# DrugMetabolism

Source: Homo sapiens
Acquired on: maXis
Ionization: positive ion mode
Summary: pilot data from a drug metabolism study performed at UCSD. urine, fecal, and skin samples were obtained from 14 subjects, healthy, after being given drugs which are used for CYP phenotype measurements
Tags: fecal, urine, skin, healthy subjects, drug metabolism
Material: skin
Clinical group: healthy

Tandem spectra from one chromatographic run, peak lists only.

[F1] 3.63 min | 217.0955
+++ [over 40%] | 217.0988
++ [10 to 40%] | 215.0239
+ [up to 10%] | 85.0974; 105.0251; 128.0529; 143.0821; 147.0794; 155.0564; 166.0525; 178.0762; 186.0490; 190.1091; 198.9948; 201.0219

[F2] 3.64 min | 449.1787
+++ [over 40%] | 449.1783
++ [10 to 40%] | 149.0569
+ [up to 10%] | 89.0543; 149.0205; 150.0593; 191.1033; 193.0858; 229.0669; 237.0773; 279.1172; 279.1687; 333.0932; 447.2062; 447.2538

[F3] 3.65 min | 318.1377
+++ [over 40%] | 149.0581; 187.0714; 318.1361
++ [10 to 40%] | 107.0488; 150.0613; 170.0598; 178.0657; 188.1138; 197.1109; 211.0702; 267.0930; 280.2371; 309.1364
+ [up to 10%] | 213.0798

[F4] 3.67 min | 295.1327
+++ [over 40%] | 211.0737
++ [10 to 40%] | 212.0761; 295.1331
+ [up to 10%] | 277.2157

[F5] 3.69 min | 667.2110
+++ [over 40%] | 337.1042; 353.1006
++ [10 to 40%] | 338.1129; 354.1006; 665.4690
+ [up to 10%] | 178.0569; 287.1587; 338.2312; 351.2192; 354.2384; 365.1368; 455.1974; 549.2866; 609.2483

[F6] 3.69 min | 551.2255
+++ [over 40%] | 325.1436; 549.3740
++ [10 to 40%] | 181.0493; 193.0809; 233.0830; 291.1424; 305.2096; 326.1447; 337.1054; 338.1068; 457.2031; 495.3154; 548.3704; 549.3073

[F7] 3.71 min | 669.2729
+++ [over 40%] | 669.2756
++ [10 to 40%] | 337.1090; 338.1008; 353.0957; 549.2340; 609.2570; 610.2339
+ [up to 10%] | 228.1448; 337.1962; 340.1203; 353.2132; 358.1645; 429.2261; 666.4426

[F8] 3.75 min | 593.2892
+++ [over 40%] | 557.2685; 558.2712; 575.2834
++ [10 to 40%] | 223.0736; 277.1231; 279.1362; 293.1172; 353.0995; 559.2836; 573.2651; 576.2832; 590.2473; 591.2867; 593.2966

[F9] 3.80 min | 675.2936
+++ [over 40%] | 309.1490; 349.1409
++ [10 to 40%] | 337.1030; 346.1300; 349.1991; 350.1468; 351.2120; 365.1360; 509.2074
+ [up to 10%] | 310.1492; 350.2014; 366.1479; 509.6968; 672.3666

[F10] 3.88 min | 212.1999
+++ [over 40%] | 212.1996
++ [10 to 40%] | 105.0296; 149.0566
+ [up to 10%] | 87.0393; 95.0392; 95.0830; 134.1011; 150.0602; 168.0881; 170.1514; 171.0564; 175.1469; 195.1363; 196.1671

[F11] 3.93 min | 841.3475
+++ [over 40%] | 841.3459
++ [10 to 40%] | 781.3228
+ [up to 10%] | 339.1975; 369.1646; 523.2928; 541.2405; 601.2621; 602.2594; 661.2864; 721.3055; 722.3059; 782.3325; 783.3326; 839.3412

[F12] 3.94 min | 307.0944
+++ [over 40%] | 307.0926
+ [up to 10%] | 109.0542; 135.1144; 137.0519; 195.0795; 209.0716; 235.1498; 260.1159; 261.1859; 263.0775; 283.0971; 298.1560; 305.1485; 305.2113

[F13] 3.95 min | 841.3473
+++ [over 40%] | 841.3452
++ [10 to 40%] | 781.3239
+ [up to 10%] | 339.1962; 399.2159; 481.2214; 541.2463; 601.2582; 661.2885; 721.3051; 722.3139; 782.3271; 783.3394; 839.3182; 839.4769

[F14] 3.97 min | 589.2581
+++ [over 40%] | 589.2545
++ [10 to 40%] | 157.0605; 211.0750; 225.0892; 247.0548; 265.0855; 277.1207; 293.1181; 295.1321; 377.2034; 571.2475; 572.2518; 573.2538; 587.3077

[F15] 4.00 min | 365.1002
+++ [over 40%] | 365.1015
++ [10 to 40%] | 162.9776; 180.9876; 363.2225
+ [up to 10%] | 185.0105; 198.9999; 211.1385; 223.1362; 237.0518; 243.1072; 252.0559; 255.0634; 311.1330; 337.1464

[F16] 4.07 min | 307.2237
+++ [over 40%] | 307.2235
++ [10 to 40%] | 291.1893; 305.1998
+ [up to 10%] | 99.9827; 122.0935; 147.0787; 157.0966; 171.0979; 175.0682; 235.0735; 245.1044; 250.1899; 272.8843; 277.0926

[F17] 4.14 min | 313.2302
+++ [over 40%] | 149.0564
++ [10 to 40%] | 141.1243; 277.2143; 295.2258
+ [up to 10%] | 150.0611; 159.1144; 249.2208; 276.2002; 278.2150; 279.2320; 296.2321; 311.1289

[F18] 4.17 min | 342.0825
+++ [over 40%] | 105.0290; 149.0574; 283.0257
++ [10 to 40%] | 150.0603; 238.9996; 265.0166; 284.0297; 342.0832
+ [up to 10%] | 163.0719; 212.9838; 267.0136; 281.0283; 285.0283; 340.1092

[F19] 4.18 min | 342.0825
+++ [over 40%] | 105.0299; 149.0570; 283.0259
++ [10 to 40%] | 163.0732; 239.0004; 265.0134; 284.0294; 285.0261; 342.0809
+ [up to 10%] | 106.0311; 150.0609; 212.9813; 281.0322; 340.1183

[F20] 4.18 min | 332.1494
+++ [over 40%] | 149.0572
++ [10 to 40%] | 105.0298; 269.2672
+ [up to 10%] | 150.0606; 268.2643; 330.3196

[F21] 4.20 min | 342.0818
+++ [over 40%] | 105.0299; 149.0568; 163.0737; 283.0237
++ [10 to 40%] | 106.0386; 150.0495; 239.0021; 265.0110; 267.0147; 285.0240; 340.1149; 340.3546; 342.0785
+ [up to 10%] | 284.0244

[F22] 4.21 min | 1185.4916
+++ [over 40%] | 1185.4928
+ [up to 10%] | 227.1523; 526.1844; 564.2955; 885.3783; 945.3812; 946.4147; 1005.4305; 1065.4318; 1066.4725; 1125.4758; 1126.4668; 1127.4675; 1181.5431

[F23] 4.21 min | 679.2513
+++ [over 40%] | 337.1057; 365.1348
++ [10 to 40%] | 366.1389; 677.4376
+ [up to 10%] | 338.1104; 339.1138; 363.1205; 365.2318; 367.1399; 659.3148; 677.2061; 677.3152

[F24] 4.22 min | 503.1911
+++ [over 40%] | 149.0570
++ [10 to 40%] | 193.0859; 293.1015; 337.1297
+ [up to 10%] | 105.0302; 150.0600; 501.3113

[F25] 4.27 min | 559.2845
+++ [over 40%] | 559.2850
++ [10 to 40%] | 187.1097; 263.1424; 279.1357; 395.2001; 409.2133
+ [up to 10%] | 261.1307; 262.1280; 277.1226; 295.1290; 396.1989; 436.2494; 449.2493; 557.3063

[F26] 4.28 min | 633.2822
+++ [over 40%] | 633.2816
+ [up to 10%] | 319.1910; 320.1447; 321.1537; 337.1035; 337.2367; 365.1411; 456.2042; 575.2891; 630.2335; 630.2709; 630.7762; 631.2705; 631.3352

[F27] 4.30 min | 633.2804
+++ [over 40%] | 633.2859
++ [10 to 40%] | 631.2680
+ [up to 10%] | 141.1249; 178.1191; 307.1306; 319.2256; 320.1399; 337.1020; 338.1079; 474.1863; 483.2227; 615.2712; 630.3678; 631.3436

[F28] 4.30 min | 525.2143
+++ [over 40%] | 525.2113
++ [10 to 40%] | 305.0988
+ [up to 10%] | 119.0807; 149.0545; 251.1230; 261.1116; 291.1917; 344.0973; 403.1745; 409.1227; 507.3551; 523.1427; 523.3171; 523.3613

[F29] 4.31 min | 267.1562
+++ [over 40%] | 267.1562
++ [10 to 40%] | 99.0772; 251.1989
+ [up to 10%] | 95.0829; 105.0270; 107.0842; 123.1163; 135.1097; 141.0928; 154.1313; 165.0925; 177.1174; 250.1549; 250.1886

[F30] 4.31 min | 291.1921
+++ [over 40%] | 291.1908
++ [10 to 40%] | 160.9890; 245.1897; 285.0677
+ [up to 10%] | 99.0807; 119.0821; 161.0924; 168.0879; 173.1284; 198.1074; 248.2000; 273.9695; 276.1705; 289.1774

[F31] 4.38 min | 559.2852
+++ [over 40%] | 559.2831
++ [10 to 40%] | 187.1107; 263.1415; 395.2018
+ [up to 10%] | 123.0403; 149.0567; 203.1082; 221.0928; 279.1368; 295.1322; 337.1066; 409.2125; 449.2500; 557.3192

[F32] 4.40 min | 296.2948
+++ [over 40%] | 296.2951
++ [10 to 40%] | 277.2152
+ [up to 10%] | 81.0639; 121.0941; 135.1117; 137.1266; 197.0291; 210.1818; 231.2121; 249.2137; 252.1927; 278.2268; 279.1700; 279.2383

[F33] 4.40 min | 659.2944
+++ [over 40%] | 345.1806
++ [10 to 40%] | 337.1065; 346.1821
+ [up to 10%] | 319.2298; 338.1101; 365.1383; 657.3594

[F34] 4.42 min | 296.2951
+++ [over 40%] | 277.2168; 296.2948
++ [10 to 40%] | 181.1195; 249.2198; 259.2029; 278.2235; 279.2285
+ [up to 10%] | 171.1051; 177.1595; 179.1510; 207.1488; 237.1863; 241.1904; 249.1849

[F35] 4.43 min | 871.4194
+++ [over 40%] | 853.4179; 854.4155
++ [10 to 40%] | 187.1120; 245.0849; 279.1446; 279.2365; 544.2295; 589.7730; 631.2685; 835.4053; 854.4963; 867.3791; 868.4453; 869.3815

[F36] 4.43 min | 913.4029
+++ [over 40%] | 913.4016
++ [10 to 40%] | 123.0784; 279.1354; 575.2777; 616.2798; 617.2894; 618.2947; 853.3839; 910.4946; 911.5449
+ [up to 10%] | 107.0435; 302.3053; 341.2015; 351.1596

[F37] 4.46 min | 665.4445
+++ [over 40%] | 665.4423
++ [10 to 40%] | 663.4353
+ [up to 10%] | 151.0660; 321.2448; 325.2006; 333.2090; 335.2135; 337.0998; 365.1380; 366.1431; 369.1977; 661.8961; 663.2926; 663.3770

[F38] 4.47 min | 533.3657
+++ [over 40%] | 362.1281; 533.3666
++ [10 to 40%] | 363.1297; 503.1371; 531.3552
+ [up to 10%] | 163.0761; 504.1331

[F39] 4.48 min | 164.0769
+++ [over 40%] | 105.0293; 164.0775
++ [10 to 40%] | 106.0322

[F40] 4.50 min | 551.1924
+++ [over 40%] | 149.0573
++ [10 to 40%] | 193.0840; 548.3842; 549.3367; 549.3830
+ [up to 10%] | 105.0292; 150.0609; 194.0857; 239.0923; 338.1135; 341.1002; 385.1309; 385.1627; 549.2937

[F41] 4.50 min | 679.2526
+++ [over 40%] | 337.1053; 365.1372
++ [10 to 40%] | 338.1075; 366.1386
+ [up to 10%] | 676.4007

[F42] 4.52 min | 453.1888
+++ [over 40%] | 453.1898
++ [10 to 40%] | 225.0055
+ [up to 10%] | 81.0654; 143.0322; 145.0457; 175.1486; 231.2112; 275.2556; 320.2101; 348.1936; 428.1481; 429.1570; 436.2969; 451.2989

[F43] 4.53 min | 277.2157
+++ [over 40%] | 277.2191
++ [10 to 40%] | 93.0673; 109.0981; 121.0965; 135.1163; 149.1351; 150.1367; 179.1423; 259.2065
+ [up to 10%] | 83.0834; 99.0782; 175.1470; 259.2566; 261.2205

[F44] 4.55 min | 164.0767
+++ [over 40%] | 105.0295
++ [10 to 40%] | 106.0329; 164.0762

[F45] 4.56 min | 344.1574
+++ [over 40%] | 163.0733
++ [10 to 40%] | 105.0294; 164.0766

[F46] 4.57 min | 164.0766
+++ [over 40%] | 105.0291
++ [10 to 40%] | 106.0330; 164.0757

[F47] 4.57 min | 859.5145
+++ [over 40%] | 859.5135
++ [10 to 40%] | 857.0311; 857.5369
+ [up to 10%] | 89.0543; 133.0832; 177.1115; 221.1405; 247.2058; 291.2336; 333.2097; 826.5208; 855.5660; 856.5065; 856.5668

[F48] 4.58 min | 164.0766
+++ [over 40%] | 105.0295
++ [10 to 40%] | 106.0330; 164.0766

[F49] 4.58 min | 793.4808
+++ [over 40%] | 793.4731
++ [10 to 40%] | 790.9946; 791.4965
+ [up to 10%] | 89.0548; 133.0824; 166.0901; 177.1097; 221.1379; 243.1510; 247.2036; 265.1640; 291.2308; 292.2354; 790.4632

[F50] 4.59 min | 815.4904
+++ [over 40%] | 815.4869
++ [10 to 40%] | 813.0055; 813.5095
+ [up to 10%] | 89.0550; 133.0827; 144.0756; 177.1117; 221.1373; 243.1536; 247.2058; 265.1666; 291.2304; 782.9793; 812.4783

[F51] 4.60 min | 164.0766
+++ [over 40%] | 105.0293
++ [10 to 40%] | 106.0326; 164.0768

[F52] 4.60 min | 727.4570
+++ [over 40%] | 89.0554; 133.0827; 177.1101; 221.1367; 291.2336; 724.9562; 725.4553
++ [10 to 40%] | 87.0397; 155.0982; 199.1239; 243.1511; 247.2042; 265.1620; 724.4252

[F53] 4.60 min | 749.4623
+++ [over 40%] | 89.0543; 133.0825; 177.1110; 746.9654; 747.4702
++ [10 to 40%] | 155.0982; 175.0942; 221.1372; 243.1495; 247.2061; 265.1656; 291.2306; 335.2556; 746.4423

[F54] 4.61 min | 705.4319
+++ [over 40%] | 365.1363; 705.4219
++ [10 to 40%] | 366.1397
+ [up to 10%] | 133.0832; 702.9420; 703.4437

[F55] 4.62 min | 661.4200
+++ [over 40%] | 89.0553; 133.0829; 177.1106; 221.1381; 291.2323; 365.1368; 658.9142; 659.4192
++ [10 to 40%] | 155.0971; 199.1249; 243.1510; 247.2053; 658.3884; 659.9146

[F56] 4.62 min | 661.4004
+++ [over 40%] | 661.3954
++ [10 to 40%] | 658.9192
+ [up to 10%] | 89.0546; 133.0838; 155.0965; 177.1109; 199.1241; 221.1381; 243.1501; 247.2049; 291.2316; 365.1364; 658.3875; 659.4177

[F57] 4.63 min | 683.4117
+++ [over 40%] | 683.4086
+ [up to 10%] | 89.0553; 133.0835; 155.0971; 177.1118; 199.1220; 221.1374; 243.1506; 247.2039; 265.1654; 291.2319; 680.4037; 680.9269; 681.4321

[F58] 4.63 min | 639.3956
+++ [over 40%] | 89.0553; 133.0834; 177.1111; 199.1242; 221.1391; 636.9045; 637.4059
++ [10 to 40%] | 121.0606; 155.0969; 243.1512; 247.2058; 265.1652; 291.2340; 636.3757

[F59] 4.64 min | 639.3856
+++ [over 40%] | 639.3826
+ [up to 10%] | 89.0549; 121.0622; 133.0837; 177.1114; 199.1228; 221.1366; 243.1508; 265.1645; 291.2305; 628.3941; 636.3752; 636.9056; 637.4060

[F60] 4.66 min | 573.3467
+++ [over 40%] | 573.3437
+ [up to 10%] | 85.0974; 89.0556; 133.0833; 155.0950; 177.1097; 199.1245; 209.1101; 221.1350; 247.2076; 291.2319; 570.3349; 570.8632; 571.3655

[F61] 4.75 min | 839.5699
+++ [over 40%] | 839.5704
+ [up to 10%] | 133.0817; 835.6213; 836.6180; 837.5507

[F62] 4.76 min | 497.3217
+++ [over 40%] | 497.3196
++ [10 to 40%] | 133.0826
+ [up to 10%] | 85.0963; 89.0551; 134.0854; 155.0956; 169.1953; 177.1117; 221.1371; 327.2032; 494.3107; 494.8127; 495.3257; 495.3896

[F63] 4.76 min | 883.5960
+++ [over 40%] | 883.5953
+ [up to 10%] | 879.6445; 880.6250; 881.5813

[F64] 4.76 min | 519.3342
+++ [over 40%] | 517.3715
++ [10 to 40%] | 519.3323

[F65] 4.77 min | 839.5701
+++ [over 40%] | 839.5701
+ [up to 10%] | 835.6190; 836.6190; 837.5571

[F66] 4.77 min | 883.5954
+++ [over 40%] | 883.5962
+ [up to 10%] | 879.6364; 880.6381

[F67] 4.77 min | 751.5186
+++ [over 40%] | 751.5179
+ [up to 10%] | 749.5047

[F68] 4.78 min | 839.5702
+++ [over 40%] | 839.5704
+ [up to 10%] | 835.6174; 836.6202

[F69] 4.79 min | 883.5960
+++ [over 40%] | 883.5968
+ [up to 10%] | 879.6467; 880.6477

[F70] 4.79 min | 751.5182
+++ [over 40%] | 751.5182
+ [up to 10%] | 749.5004

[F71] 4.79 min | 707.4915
+++ [over 40%] | 707.4916
+ [up to 10%] | 705.4767

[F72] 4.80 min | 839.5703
+++ [over 40%] | 839.5700
+ [up to 10%] | 835.6188; 836.6191

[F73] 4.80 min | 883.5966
+++ [over 40%] | 883.5955
+ [up to 10%] | 879.6460; 880.6509

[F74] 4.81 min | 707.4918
+++ [over 40%] | 707.4920

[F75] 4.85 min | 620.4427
+++ [over 40%] | 620.4429
+ [up to 10%] | 540.0035

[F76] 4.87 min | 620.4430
+++ [over 40%] | 620.4429
+ [up to 10%] | 540.0048

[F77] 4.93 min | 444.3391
+++ [over 40%] | 444.3387
++ [10 to 40%] | 389.1704
+ [up to 10%] | 179.0665; 259.0334; 315.0969; 333.1089

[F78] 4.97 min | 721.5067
+++ [over 40%] | 721.5071
+ [up to 10%] | 719.4976

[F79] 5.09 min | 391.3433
+++ [over 40%] | 89.0545; 195.1219; 391.3448
++ [10 to 40%] | 85.0964; 133.0830; 151.0938; 177.1086
+ [up to 10%] | 99.1106; 107.0659; 174.1322; 197.1297; 197.2254; 333.2940; 389.2705

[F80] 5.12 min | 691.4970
+++ [over 40%] | 691.4957
+ [up to 10%] | 155.1001; 261.1102; 325.2899; 333.6770; 347.2512; 365.1385; 366.1349; 451.2621; 452.2673; 687.4613; 687.9269; 688.4641; 689.4833

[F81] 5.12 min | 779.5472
+++ [over 40%] | 779.5483
+ [up to 10%] | 337.1068; 355.2840; 451.2719; 452.2709; 464.3340; 465.3326; 775.4799; 775.5099; 776.6011; 777.4510; 777.4990; 777.5379; 777.6104

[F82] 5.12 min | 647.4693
+++ [over 40%] | 647.4695
++ [10 to 40%] | 337.1046
+ [up to 10%] | 213.1710; 217.1407; 338.1073; 554.3781; 589.8011; 629.2460; 643.9195; 644.4341; 644.4968; 644.7034; 645.4447; 645.9192

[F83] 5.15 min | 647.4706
+++ [over 40%] | 647.4691
+ [up to 10%] | 232.7855; 265.1788; 313.2683; 325.2013; 329.1866; 337.1040; 439.3594; 457.3751; 636.4984; 644.4432; 644.8801; 645.4075; 645.4539

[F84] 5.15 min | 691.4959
+++ [over 40%] | 691.4974
+ [up to 10%] | 167.1040; 281.2457; 319.1997; 337.1035; 365.1316; 365.2644; 401.7473; 405.2878; 510.4129; 687.4846; 688.4603; 689.4703; 689.9732

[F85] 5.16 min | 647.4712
+++ [over 40%] | 647.4698
++ [10 to 40%] | 337.1050
+ [up to 10%] | 281.1860; 319.2229; 430.2599; 439.3621; 457.3752; 644.4320; 644.5204; 645.4171; 645.4678

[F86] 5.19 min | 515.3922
+++ [over 40%] | 515.3908
++ [10 to 40%] | 513.3533
+ [up to 10%] | 163.0733; 312.2458; 335.2168; 397.2749; 398.2699; 399.2812; 400.2872; 416.2900; 455.3253; 457.3545; 497.3731; 512.3449

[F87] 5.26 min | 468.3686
+++ [over 40%] | 188.1267; 468.3710
++ [10 to 40%] | 189.1330; 206.1384; 411.3266
+ [up to 10%] | 170.1155; 207.1442; 450.3716; 465.3491; 466.3358

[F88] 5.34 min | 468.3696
+++ [over 40%] | 188.1262
++ [10 to 40%] | 189.1275; 206.1375; 468.3680
+ [up to 10%] | 190.1298; 391.3470; 451.3430; 466.3423

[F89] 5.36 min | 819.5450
+++ [over 40%] | 819.5473
++ [10 to 40%] | 815.5434; 817.5216
+ [up to 10%] | 337.1051; 369.3063; 418.2391; 477.3260; 478.3490; 493.3531; 497.3656; 589.3304; 815.4825; 816.5269; 816.5596

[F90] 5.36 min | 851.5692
+++ [over 40%] | 851.5723
++ [10 to 40%] | 847.5794; 848.5731; 849.5883
+ [up to 10%] | 163.0701; 483.3207; 505.3903; 511.3388; 523.4257; 769.6331; 847.6296; 848.6157; 849.0152; 849.5289

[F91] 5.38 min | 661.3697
+++ [over 40%] | 337.1042
++ [10 to 40%] | 338.1101; 347.2560
+ [up to 10%] | 348.2555; 659.4622
